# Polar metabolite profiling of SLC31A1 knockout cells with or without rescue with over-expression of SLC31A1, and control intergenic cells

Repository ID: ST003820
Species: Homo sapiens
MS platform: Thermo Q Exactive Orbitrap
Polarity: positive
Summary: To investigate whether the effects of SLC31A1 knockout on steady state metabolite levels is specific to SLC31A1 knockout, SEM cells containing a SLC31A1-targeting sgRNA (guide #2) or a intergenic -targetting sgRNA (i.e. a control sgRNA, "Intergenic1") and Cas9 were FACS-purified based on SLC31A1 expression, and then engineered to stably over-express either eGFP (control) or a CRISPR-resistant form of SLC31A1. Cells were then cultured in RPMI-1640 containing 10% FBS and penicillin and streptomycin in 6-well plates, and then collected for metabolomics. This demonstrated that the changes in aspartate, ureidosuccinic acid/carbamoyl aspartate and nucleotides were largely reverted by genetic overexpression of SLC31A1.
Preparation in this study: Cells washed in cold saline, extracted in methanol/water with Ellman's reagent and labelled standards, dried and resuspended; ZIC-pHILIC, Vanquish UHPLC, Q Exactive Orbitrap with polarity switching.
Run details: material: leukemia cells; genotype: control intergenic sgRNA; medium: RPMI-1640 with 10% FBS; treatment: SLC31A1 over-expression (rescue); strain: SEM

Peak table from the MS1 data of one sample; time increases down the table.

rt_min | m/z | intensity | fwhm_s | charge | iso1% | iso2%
10.38 | 289.103 | 2.6e5 | 24 | - | - | -
10.41 | 260.053 | 2.9e5 | 13 | - | - | -
10.44 | 78.055 | 3.0e5 | 51 | - | - | -
10.44 | 139.050 | 2.9e5 | 73 | - | - | -
10.44 | 124.041 | 2.4e5 | 48 | - | - | -
10.46 | 144.982 | 2.7e6 | 101 | - | - | -
10.46 | 276.119 | 9.9e5 | 21 | 1 | 12 | -
10.46 | 222.051 | 5.4e5 | 13 | - | - | -
10.46 | 276.191 | 3.7e5 | 11 | - | - | -
10.46 | 172.108 | 2.8e5 | 22 | - | - | -
10.46 | 255.009 | 2.7e5 | 16 | - | - | -
10.46 | 492.009 | 2.6e5 | 14 | - | - | -
10.49 | 171.040 | 2.3e6 | 13 | 1 | 7 | -
10.49 | 124.087 | 1.8e6 | 225 | 1 | 8 | -
10.49 | 868.139 | 3.4e5 | 13 | 1 | 44 | -
10.49 | 207.124 | 2.9e5 | 235 | - | - | -
10.49 | 213.048 | 2.9e5 | 14 | - | - | -
10.49 | 238.092 | 2.7e5 | 30 | - | - | -
10.49 | 219.134 | 2.6e5 | 27 | - | - | -
10.49 | 255.065 | 2.5e5 | 11 | - | - | -
10.49 | 428.276 | 2.5e5 | 151 | - | - | -
10.52 | 191.066 | 1.4e6 | 18 | - | - | -
10.52 | 275.087 | 6.5e5 | 13 | - | - | -
10.52 | 142.050 | 6.3e5 | 105 | - | - | -
10.52 | 210.061 | 4.2e5 | 14 | - | - | -
10.52 | 194.066 | 2.4e5 | 34 | - | - | -
10.54 | 277.140 | 9.4e5 | 11 | 1 | 14 | -
10.54 | 206.066 | 7.3e5 | 14 | - | - | -
10.54 | 230.066 | 3.1e5 | 37 | - | - | -
10.54 | 214.082 | 2.8e5 | 26 | - | - | -
10.54 | 229.199 | 2.7e5 | 253 | - | - | -
10.54 | 74.060 | 2.5e5 | 78 | - | - | -
10.57 | 254.087 | 2.8e6 | 16 | 1 | 9 | -
10.57 | 224.076 | 1.9e6 | 27 | 1 | 8 | -
10.57 | 235.092 | 9.1e5 | 21 | - | - | -
10.57 | 155.081 | 8.8e5 | 24 | - | - | -
10.57 | 226.180 | 4.9e5 | 447 | - | - | -
10.57 | 278.087 | 4.9e5 | 19 | - | - | -
10.57 | 192.087 | 4.2e5 | 30 | - | - | -
10.57 | 211.071 | 3.7e5 | 14 | - | - | -
10.57 | 252.993 | 3.5e5 | 16 | - | - | -
10.57 | 349.054 | 3.3e5 | 13 | - | - | -
10.57 | 248.077 | 3.1e5 | 51 | - | - | -
10.57 | 173.056 | 3.1e5 | 16 | - | - | -
10.57 | 137.046 | 2.4e5 | 18 | - | - | -
10.60 | 209.003 | 7.8e5 | 16 | - | - | -
10.60 | 187.071 | 6.5e5 | 16 | - | - | -
10.60 | 112.039 | 4.1e5 | 22 | - | - | -
10.60 | 277.103 | 3.1e5 | 19 | - | - | -
10.60 | 276.072 | 2.8e5 | 35 | - | - | -
10.60 | 232.045 | 2.8e5 | 13 | - | - | -
10.60 | 293.098 | 2.5e5 | 34 | - | - | -
10.62 | 284.098 | 1.1e6 | 13 | - | - | -
10.62 | 262.103 | 9.0e5 | 22 | - | - | -
10.62 | 260.077 | 8.5e5 | 30 | - | - | -
10.62 | 231.011 | 4.4e5 | 11 | - | - | -
10.62 | 232.140 | 4.2e5 | 16 | - | - | -
10.62 | 176.092 | 3.2e5 | 16 | - | - | -
10.62 | 242.066 | 3.0e5 | 22 | - | - | -
10.62 | 264.071 | 3.0e5 | 32 | - | - | -
10.62 | 243.061 | 2.9e5 | 14 | - | - | -
10.62 | 274.975 | 2.6e5 | 16 | - | - | -
10.65 | 142.026 | 5.6e5 | 13 | - | - | -
10.65 | 245.077 | 3.6e5 | 30 | - | - | -
10.68 | 110.071 | 1.3e6 | 42 | - | - | -
10.68 | 202.082 | 6.4e5 | 13 | - | - | -
10.68 | 215.066 | 3.2e5 | 38 | - | - | -
10.70 | 154.097 | 2.1e6 | 51 | - | - | -
10.70 | 146.980 | 1.2e6 | 115 | - | - | -
10.70 | 221.077 | 1.1e6 | 16 | 1 | 8 | -
10.70 | 204.050 | 5.8e5 | 14 | - | - | -
10.70 | 219.098 | 5.1e5 | 19 | - | - | -
10.70 | 712.009 | 3.1e5 | 40 | - | - | -
10.73 | 501.030 | 8.4e5 | 19 | 1 | 22 | -
10.73 | 338.077 | 8.2e5 | 14 | - | - | -
10.73 | 158.092 | 5.9e5 | 21 | - | - | -
10.73 | 244.191 | 2.8e5 | 434 | - | - | -
10.76 | 767.086 | 2.9e5 | 13 | - | - | -
10.76 | 504.966 | 2.7e5 | 14 | - | - | -
10.78 | 171.149 | 4.9e5 | 133 | - | - | -
10.78 | 218.125 | 4.8e5 | 13 | - | - | -
10.78 | 76.076 | 4.8e5 | 19 | - | - | -
10.78 | 127.050 | 2.7e5 | 59 | - | - | -
10.78 | 167.082 | 2.4e5 | 51 | - | - | -
10.81 | 190.107 | 1.4e6 | 237 | - | - | -
10.81 | 128.034 | 3.9e5 | 59 | - | - | -
10.81 | 228.050 | 3.7e5 | 11 | - | - | -
10.84 | 335.074 | 1.8e6 | 11 | 1 | 9 | -
10.84 | 260.197 | 7.1e5 | 19 | - | - | -
10.84 | 141.066 | 5.8e5 | 26 | - | - | -
10.84 | 150.998 | 3.6e5 | 13 | - | - | -
10.84 | 357.056 | 3.3e5 | 11 | - | - | -
10.84 | 830.926 | 2.6e5 | 26 | - | - | -
10.86 | 766.855 | 4.4e5 | 18 | - | - | -
10.86 | 988.314 | 3.1e5 | 22 | - | - | -
10.89 | 171.040 | 2.5e6 | 11 | 1 | 7 | -
10.89 | 231.061 | 9.8e5 | 13 | - | - | -
10.89 | 766.700 | 6.8e5 | 21 | - | - | -
10.89 | 248.088 | 6.2e5 | 16 | - | - | -
10.89 | 712.223 | 3.9e5 | 16 | - | - | -
10.89 | 217.082 | 3.6e5 | 22 | - | - | -
10.89 | 272.088 | 3.4e5 | 10 | - | - | -
10.89 | 234.061 | 2.5e5 | 22 | - | - | -
10.92 | 104.071 | 3.3e6 | 232 | 1 | 5 | -
10.92 | 184.049 | 3.0e6 | 10 | - | - | -
10.92 | 223.075 | 2.1e6 | 10 | - | - | -
10.92 | 823.429 | 1.0e6 | 24 | 2 | 143 | -
10.92 | 194.118 | 6.7e5 | 439 | 1 | 14 | -
10.92 | 258.072 | 6.0e5 | 13 | - | - | -
10.92 | 203.053 | 5.0e5 | 6 | - | - | -
10.92 | 389.130 | 4.7e5 | 11 | - | - | -
10.92 | 290.146 | 4.0e5 | 13 | - | - | -
10.92 | 767.009 | 3.8e5 | 35 | - | - | -
10.92 | 905.918 | 3.6e5 | 24 | - | - | -
10.92 | 304.162 | 3.5e5 | 10 | - | - | -
10.94 | 201.051 | 1.2e6 | 32 | - | - | -
10.94 | 705.797 | 1.2e6 | 30 | 1 | 42 | -
10.94 | 234.077 | 6.8e5 | 14 | - | - | -
10.94 | 86.060 | 4.3e5 | 125 | - | - | -
10.94 | 988.113 | 3.2e5 | 13 | - | - | -
10.94 | 187.035 | 3.0e5 | 10 | - | - | -
10.94 | 766.469 | 2.5e5 | 21 | - | - | -
10.97 | 617.824 | 3.1e6 | 25 | 2 | 47 | -
10.97 | 705.940 | 2.7e6 | 29 | 1 | 9 | -
10.97 | 618.199 | 2.6e6 | 24 | - | - | -
10.97 | 710.036 | 2.5e6 | 10 | 1 | 37 | 18
10.97 | 627.950 | 1.4e6 | 14 | 1 | 20 | 17
10.97 | 618.450 | 1.3e6 | 16 | - | - | -
10.97 | 238.056 | 1.0e6 | 13 | - | - | -
10.97 | 711.937 | 9.3e5 | 8 | - | - | -
10.97 | 766.777 | 7.8e5 | 19 | - | - | -
10.97 | 205.155 | 7.8e5 | 14 | - | - | -
10.97 | 824.098 | 7.4e5 | 24 | - | - | -
10.97 | 766.931 | 6.0e5 | 10 | - | - | -
10.97 | 618.575 | 5.9e5 | 14 | - | - | -
10.97 | 712.081 | 5.7e5 | 16 | - | - | -
10.97 | 830.675 | 4.4e5 | 32 | - | - | -
10.97 | 830.759 | 4.2e5 | 10 | - | - | -
10.97 | 766.545 | 3.9e5 | 16 | - | - | -
10.97 | 324.059 | 3.7e5 | 13 | - | - | -
10.97 | 273.072 | 3.6e5 | 13 | - | - | -
10.97 | 746.099 | 3.6e5 | 16 | - | - | -
10.97 | 242.077 | 3.1e5 | 48 | - | - | -
10.97 | 244.067 | 2.5e5 | 11 | - | - | -
10.97 | 360.140 | 2.4e5 | 14 | - | - | -
10.99 | 149.064 | 3.1e6 | 5 | - | - | -
10.99 | 505.070 | 3.1e6 | 5 | - | - | -
10.99 | 258.110 | 2.4e6 | 14 | - | - | -
10.99 | 298.097 | 2.0e6 | 5 | - | - | -
10.99 | 706.513 | 1.6e6 | 26 | - | - | -
10.99 | 206.055 | 1.1e6 | 6 | - | - | -
10.99 | 131.118 | 1.1e6 | 6 | - | - | -
10.99 | 125.000 | 1.1e6 | 6 | - | - | -
10.99 | 706.656 | 1.1e6 | 22 | - | - | -
10.99 | 185.092 | 9.6e5 | 6 | - | - | -
10.99 | 194.085 | 8.4e5 | 64 | - | - | -
10.99 | 185.071 | 7.5e5 | 11 | - | - | -
10.99 | 340.028 | 7.3e5 | 11 | - | - | -
10.99 | 830.426 | 6.9e5 | 11 | - | - | -
10.99 | 189.087 | 6.8e5 | 8 | - | - | -
10.99 | 766.624 | 6.3e5 | 16 | - | - | -
10.99 | 201.087 | 6.0e5 | 13 | - | - | -
10.99 | 447.068 | 4.5e5 | 13 | - | - | -
10.99 | 213.087 | 4.5e5 | 6 | - | - | -
10.99 | 232.082 | 4.0e5 | 13 | - | - | -
10.99 | 170.058 | 3.1e5 | 18 | - | - | -
10.99 | 157.061 | 2.5e5 | 56 | - | - | -
11.02 | 830.592 | 6.4e5 | 29 | - | - | -
11.05 | 507.964 | 4.0e5 | 14 | - | - | -
11.05 | 830.342 | 3.2e5 | 27 | 2 | 129 | -
11.05 | 141.051 | 3.0e5 | 14 | - | - | -
11.05 | 214.099 | 2.9e5 | 29 | - | - | -
11.05 | 534.000 | 2.5e5 | 14 | - | - | -
11.07 | 546.999 | 1.6e6 | 14 | 1 | 24 | 17
11.07 | 214.091 | 1.5e6 | 32 | 1 | 8 | -
11.07 | 823.596 | 1.2e6 | 25 | - | - | -
11.07 | 823.763 | 1.2e6 | 27 | - | - | -
11.07 | 551.953 | 1.1e6 | 18 | 1 | 27 | 18
11.07 | 164.128 | 1.1e6 | 32 | - | - | -
11.07 | 617.698 | 1.0e6 | 29 | - | - | -
11.07 | 273.037 | 6.9e5 | 14 | - | - | -
11.07 | 567.970 | 6.3e5 | 18 | - | - | -
11.07 | 830.509 | 5.4e5 | 14 | 3 | 77 | -
11.07 | 348.070 | 4.6e5 | 21 | - | - | -
11.07 | 525.030 | 3.8e5 | 14 | - | - | -
11.07 | 139.018 | 3.5e5 | 16 | - | - | -
11.07 | 611.977 | 3.3e5 | 14 | - | - | -
11.07 | 560.925 | 2.9e5 | 16 | - | - | -
11.07 | 553.061 | 2.9e5 | 11 | - | - | -
11.07 | 906.192 | 2.9e5 | 30 | - | - | -
11.10 | 346.125 | 7.3e5 | 14 | - | - | -
11.10 | 823.262 | 4.6e5 | 27 | 1 | 73 | -
11.10 | 192.050 | 4.5e5 | 19 | - | - | -
11.10 | 563.923 | 3.5e5 | 16 | - | - | -
11.10 | 708.512 | 2.9e5 | 33 | - | - | -
11.10 | 212.105 | 2.5e5 | 14 | - | - | -
11.13 | 158.173 | 5.4e5 | 66 | - | - | -
11.13 | 906.009 | 2.8e5 | 22 | - | - | -
11.13 | 240.142 | 2.5e5 | 201 | - | - | -
11.15 | 505.070 | 1.7e6 | 6 | - | - | -
11.15 | 737.995 | 5.7e5 | 13 | 1 | 32 | -
11.15 | 261.072 | 5.6e5 | 18 | - | - | -
11.15 | 212.164 | 3.1e5 | 436 | - | - | -
11.15 | 233.077 | 2.9e5 | 24 | - | - | -
11.15 | 620.073 | 2.6e5 | 16 | - | - | -
11.15 | 217.045 | 2.5e5 | 11 | - | - | -
11.18 | 584.089 | 2.4e6 | 14 | 1 | 17 | 5
11.18 | 266.088 | 4.4e5 | 40 | - | - | -
11.18 | 281.099 | 3.7e5 | 24 | - | - | -
11.18 | 710.794 | 3.6e5 | 8 | - | - | -
11.18 | 288.083 | 3.6e5 | 27 | - | - | -
11.18 | 259.056 | 3.2e5 | 16 | - | - | -
11.18 | 759.977 | 2.4e5 | 13 | - | - | -
11.21 | 589.045 | 6.9e5 | 14 | - | - | -
11.21 | 567.062 | 2.9e5 | 13 | - | - | -
11.21 | 308.098 | 2.6e5 | 16 | - | - | -
11.21 | 314.108 | 2.6e5 | 16 | - | - | -
11.23 | 210.061 | 1.8e6 | 10 | - | - | -
11.23 | 236.076 | 8.2e5 | 16 | - | - | -
11.23 | 141.085 | 8.1e5 | 27 | - | - | -
11.23 | 206.066 | 5.9e5 | 16 | - | - | -
11.23 | 319.064 | 4.2e5 | 14 | - | - | -
11.23 | 184.108 | 3.5e5 | 80 | - | - | -
11.23 | 369.101 | 3.1e5 | 11 | - | - | -
11.23 | 342.140 | 3.0e5 | 16 | - | - | -
11.23 | 426.991 | 3.0e5 | 16 | - | - | -
11.23 | 344.109 | 3.0e5 | 21 | - | - | -
11.23 | 231.011 | 2.7e5 | 19 | - | - | -
11.23 | 305.061 | 2.6e5 | 10 | - | - | -
11.23 | 198.112 | 2.4e5 | 240 | - | - | -
11.26 | 180.050 | 3.4e6 | 11 | 1 | 6 | -
11.26 | 398.069 | 8.2e5 | 13 | 1 | 15 | -
11.26 | 366.096 | 5.6e5 | 11 | - | - | -
11.26 | 137.059 | 4.6e5 | 48 | - | - | -
11.26 | 223.046 | 2.8e5 | 11 | - | - | -
11.29 | 505.070 | 1.7e6 | 6 | - | - | -
11.29 | 84.044 | 1.6e6 | 6 | - | - | -
11.29 | 175.144 | 1.3e6 | 16 | 1 | 12 | -
11.29 | 231.061 | 1.0e6 | 13 | - | - | -
11.29 | 710.651 | 8.7e5 | 37 | - | - | -
11.29 | 298.097 | 6.2e5 | 8 | - | - | -
11.29 | 206.055 | 4.8e5 | 6 | - | - | -
11.29 | 231.098 | 4.2e5 | 11 | - | - | -
11.29 | 154.074 | 3.4e5 | 16 | - | - | -
11.29 | 482.998 | 3.0e5 | 26 | - | - | -
11.31 | 263.087 | 2.7e5 | 35 | - | - | -
11.34 | 252.993 | 8.2e5 | 34 | - | - | -
11.34 | 319.114 | 8.1e5 | 14 | 1 | 17 | -
11.34 | 191.066 | 6.7e5 | 16 | - | - | -
11.34 | 744.083 | 5.9e5 | 14 | 1 | 38 | -
11.37 | 621.319 | 1.4e6 | 43 | - | - | -
11.37 | 177.051 | 9.3e5 | 13 | - | - | -
11.37 | 204.154 | 6.2e5 | 18 | - | - | -
11.37 | 303.047 | 5.2e5 | 14 | - | - | -
11.37 | 711.077 | 2.6e5 | 27 | - | - | -
11.39 | 431.385 | 2.9e5 | 235 | - | - | -
11.42 | 199.032 | 7.1e5 | 11 | - | - | -
11.42 | 144.102 | 6.8e5 | 53 | - | - | -
11.42 | 134.045 | 6.0e5 | 13 | - | - | -
11.45 | 828.424 | 3.2e6 | 40 | 1 | 8 | -
11.45 | 343.054 | 2.2e6 | 11 | 1 | 12 | 5
11.45 | 710.508 | 1.6e6 | 40 | - | - | -
11.45 | 621.570 | 1.5e6 | 29 | - | - | -
11.45 | 827.756 | 1.4e6 | 38 | 1 | 81 | -
11.45 | 375.115 | 1.1e6 | 11 | 1 | 17 | -
11.45 | 161.128 | 1.0e6 | 40 | - | - | -
11.45 | 993.507 | 7.7e5 | 30 | - | - | -
11.45 | 621.068 | 5.9e5 | 11 | - | - | -
11.45 | 247.056 | 4.9e5 | 16 | - | - | -
11.45 | 287.087 | 4.4e5 | 13 | - | - | -
11.45 | 347.072 | 3.8e5 | 14 | - | - | -
11.45 | 408.161 | 3.4e5 | 11 | - | - | -
11.45 | 631.171 | 3.2e5 | 8 | - | - | -
11.45 | 217.129 | 3.0e5 | 48 | - | - | -
11.45 | 158.045 | 2.6e5 | 13 | - | - | -
11.45 | 436.193 | 2.4e5 | 11 | - | - | -
11.47 | 710.365 | 3.0e6 | 34 | 1 | 6 | -
11.47 | 431.102 | 2.3e6 | 11 | 1 | 11 | 9
11.47 | 709.649 | 1.7e6 | 45 | - | - | -
11.47 | 427.095 | 1.2e6 | 11 | 1 | 16 | -
11.47 | 993.707 | 6.9e5 | 29 | - | - | -
11.47 | 993.908 | 6.0e5 | 35 | - | - | -
11.50 | 484.277 | 1.4e6 | 18 | 1 | 24 | -
11.50 | 505.070 | 1.0e6 | 6 | - | - | -
11.50 | 621.695 | 6.7e5 | 37 | - | - | -
11.50 | 621.820 | 3.9e5 | 21 | - | - | -
11.53 | 404.026 | 5.9e5 | 14 | - | - | -
11.61 | 505.070 | 1.2e6 | 6 | - | - | -
11.61 | 181.008 | 5.3e5 | 35 | - | - | -
11.63 | 170.092 | 1.1e6 | 42 | - | - | -
11.63 | 621.194 | 8.9e5 | 39 | - | - | -
11.63 | 229.046 | 6.5e5 | 14 | - | - | -
11.63 | 290.146 | 5.5e5 | 13 | - | - | -
11.63 | 993.306 | 4.3e5 | 34 | - | - | -
11.63 | 994.108 | 3.6e5 | 27 | - | - | -
11.63 | 712.364 | 2.8e5 | 31 | - | - | -
11.66 | 160.076 | 1.7e6 | 42 | 1 | 11 | -
11.66 | 621.444 | 1.4e6 | 32 | - | - | -
11.66 | 238.056 | 7.3e5 | 13 | - | - | -
11.66 | 260.040 | 5.4e5 | 24 | - | - | -
11.66 | 268.104 | 4.3e5 | 176 | - | - | -
11.66 | 712.221 | 4.0e5 | 18 | - | - | -
11.66 | 829.091 | 3.5e5 | 27 | - | - | -
11.66 | 177.102 | 3.4e5 | 43 | - | - | -
11.74 | 146.165 | 2.6e6 | 26 | 1 | 8 | -
11.74 | 191.139 | 5.7e5 | 21 | - | - | -
11.74 | 89.107 | 5.2e5 | 35 | - | - | -
11.74 | 129.139 | 3.9e5 | 27 | - | - | -
11.77 | 205.155 | 4.8e5 | 14 | - | - | -
11.82 | 344.109 | 1.1e6 | 14 | 1 | 15 | -
11.88 | 274.067 | 7.2e5 | 10 | - | - | -
11.88 | 216.050 | 3.9e5 | 13 | - | - | -
11.90 | 238.038 | 5.9e5 | 10 | - | - | -
11.90 | 144.987 | 3.6e5 | 14 | - | - | -
11.93 | 635.142 | 7.6e5 | 11 | 1 | 21 | -
11.93 | 268.066 | 5.7e5 | 14 | - | - | -
11.96 | 616.163 | 1.6e6 | 13 | 1 | 21 | 12
11.96 | 277.103 | 1.2e6 | 13 | 1 | 11 | -
11.96 | 248.076 | 6.4e5 | 11 | - | - | -
11.96 | 307.084 | 6.2e5 | 13 | 2 | 23 | -
11.96 | 454.097 | 5.4e5 | 11 | - | - | -
11.96 | 278.087 | 5.1e5 | 11 | - | - | -
11.96 | 259.092 | 4.9e5 | 11 | - | - | -
11.96 | 238.056 | 4.5e5 | 14 | - | - | -
11.96 | 289.067 | 2.5e5 | 18 | - | - | -
11.98 | 619.167 | 1.1e6 | 11 | 1 | 23 | -
11.98 | 84.044 | 8.1e5 | 6 | - | - | -
11.98 | 141.051 | 3.8e5 | 24 | - | - | -
11.98 | 124.041 | 3.5e5 | 14 | - | - | -
11.98 | 669.079 | 3.2e5 | 16 | - | - | -
11.98 | 228.975 | 3.1e5 | 13 | - | - | -
12.01 | 123.040 | 2.9e6 | 16 | 1 | 4 | 14
12.01 | 505.070 | 1.8e6 | 5 | 1 | 23 | -
12.01 | 164.067 | 1.7e6 | 21 | 1 | 10 | 15
12.01 | 195.025 | 1.3e6 | 11 | 1 | 11 | 16
12.01 | 217.045 | 1.2e6 | 13 | 1 | 11 | -
12.01 | 322.077 | 7.4e5 | 14 | 1 | 13 | -
12.01 | 340.028 | 5.3e5 | 8 | - | - | -
12.01 | 308.091 | 4.4e5 | 21 | - | - | -
12.01 | 156.991 | 4.2e5 | 13 | - | - | -
12.01 | 236.052 | 3.3e5 | 11 | - | - | -
12.01 | 298.097 | 2.9e5 | 8 | - | - | -
12.01 | 82.014 | 2.6e5 | 13 | - | - | -
12.01 | 508.073 | 2.4e5 | 13 | - | - | -
12.04 | 686.973 | 2.5e5 | 11 | - | - | -
12.09 | 263.087 | 2.2e6 | 14 | 1 | 11 | -
12.09 | 245.077 | 1.1e6 | 14 | 1 | 11 | -
12.12 | 523.972 | 1.9e6 | 13 | 1 | 21 | 10
12.12 | 524.956 | 9.0e5 | 14 | - | - | -
12.12 | 569.954 | 2.7e5 | 14 | 1 | 31 | -
12.14 | 239.139 | 1.6e6 | 452 | - | - | -
12.14 | 444.032 | 1.4e6 | 13 | 1 | 10 | -
12.14 | 249.072 | 8.7e5 | 13 | - | - | -
12.14 | 261.072 | 3.0e5 | 13 | - | - | -
12.17 | 528.927 | 4.7e5 | 14 | 1 | 28 | -
12.17 | 149.023 | 4.5e5 | 458 | - | - | -
12.17 | 528.942 | 2.8e5 | 18 | - | - | -
12.20 | 284.197 | 7.7e5 | 195 | - | - | -
12.20 | 185.092 | 2.4e5 | 45 | - | - | -
12.25 | 142.938 | 3.1e5 | 13 | - | - | -
12.25 | 310.009 | 2.7e5 | 13 | - | - | -
12.28 | 155.081 | 6.0e5 | 44 | - | - | -
12.28 | 322.993 | 2.9e5 | 13 | - | - | -
12.28 | 341.003 | 2.7e5 | 18 | - | - | -
12.30 | 364.203 | 7.0e5 | 18 | 2 | 45 | -
12.30 | 297.057 | 5.0e5 | 13 | 1 | 16 | 14
12.30 | 256.030 | 3.4e5 | 15 | - | - | -
12.30 | 215.016 | 3.3e5 | 11 | - | - | -
12.33 | 369.250 | 1.9e6 | 24 | 1 | 18 | 3
12.39 | 185.128 | 2.8e5 | 26 | - | - | -
12.41 | 505.961 | 2.6e6 | 16 | - | - | -
12.41 | 546.988 | 5.6e5 | 15 | 1 | 21 | -
12.41 | 522.988 | 4.3e5 | 16 | 1 | 19 | -
12.41 | 507.961 | 4.0e5 | 15 | - | - | -
12.44 | 527.941 | 5.1e5 | 16 | - | - | -
12.47 | 111.092 | 2.5e6 | 233 | - | - | -
12.47 | 505.070 | 7.0e5 | 15 | - | - | -
12.47 | 206.055 | 3.4e5 | 8 | - | - | -
12.47 | 343.234 | 3.3e5 | 23 | - | - | -
12.47 | 606.085 | 2.6e5 | 13 | - | - | -
12.49 | 130.159 | 1.8e6 | 273 | - | - | -
12.55 | 191.139 | 2.6e5 | 21 | - | - | -
12.57 | 115.087 | 1.6e6 | 15 | 1 | 6 | -
12.57 | 328.075 | 6.9e5 | 11 | 1 | 9 | -
12.57 | 306.093 | 6.8e5 | 11 | - | - | -
12.57 | 70.065 | 3.3e5 | 26 | - | - | -
12.63 | 112.051 | 1.3e6 | 40 | - | - | -
12.65 | 189.135 | 3.6e5 | 19 | - | - | -
12.76 | 243.158 | 4.8e5 | 23 | 2 | 25 | -
12.76 | 424.102 | 4.0e5 | 11 | - | - | -
12.79 | 988.648 | 2.7e5 | 6 | - | - | -
12.82 | 129.139 | 1.4e6 | 28 | 1 | 7 | -
12.82 | 112.112 | 6.1e5 | 31 | 1 | 9 | -
12.82 | 464.941 | 3.4e5 | 16 | - | - | -
12.82 | 261.121 | 3.2e5 | 45 | - | - | -
12.82 | 200.103 | 3.2e5 | 81 | - | - | -
12.82 | 284.992 | 2.7e5 | 24 | - | - | -
12.82 | 245.234 | 2.5e5 | 31 | - | - | -
12.84 | 218.186 | 1.0e6 | 28 | 1 | 11 | -
12.84 | 243.965 | 9.3e5 | 24 | 1 | 8 | -
